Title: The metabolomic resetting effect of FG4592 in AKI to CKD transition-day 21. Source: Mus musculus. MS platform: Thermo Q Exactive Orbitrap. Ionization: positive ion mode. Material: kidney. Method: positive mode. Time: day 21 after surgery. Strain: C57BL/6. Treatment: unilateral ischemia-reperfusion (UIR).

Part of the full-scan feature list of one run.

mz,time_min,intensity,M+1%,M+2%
190.1,2.08,1.6e6,-,-
166.1,2.08,1.5e6,15,-
261.1,2.08,1.5e6,-,-
241.2,2.08,1.4e6,-,-
365.2,2.08,1.4e6,-,-
327.0,2.08,1.3e6,-,-
180.1,2.08,1.2e6,14,-
193.1,2.08,1.2e6,-,-
304.2,2.08,1.1e6,-,-
199.1,2.08,1.1e6,-,-
277.1,2.08,9.6e5,-,-
119.1,2.08,7.7e5,-,-
225.1,2.08,5.7e5,-,-
260.1,2.08,5.5e5,-,-
194.1,2.08,3.2e5,-,-
214.1,2.08,2.7e5,-,-
211.1,2.08,2.5e5,-,-
175.1,2.08,2.3e5,-,-
138.0,2.10,2.8e6,15,-
116.1,2.10,2.3e6,-,-
121.1,2.10,1.9e6,9,-
118.1,2.10,1.1e6,-,-
326.1,2.10,1.1e6,-,-
119.1,2.10,8.9e5,-,-
142.1,2.10,7.2e5,-,-
95.1,2.10,5.4e5,-,-
313.1,2.10,4.8e5,-,-
223.1,2.10,3.7e5,-,-
104.1,2.12,1.5e6,-,-
267.2,2.12,7.4e5,-,-
100.0,2.12,4.9e5,-,-
164.1,2.12,4.3e5,-,-
107.1,2.12,3.5e5,-,-
211.1,2.12,2.3e5,-,-
245.1,2.12,2.2e5,-,-
171.1,2.15,1.8e6,19,-
102.1,2.15,1.8e6,-,-
99.0,2.15,1.5e6,-,-
128.1,2.15,1.2e6,-,-
110.0,2.15,8.0e5,-,-
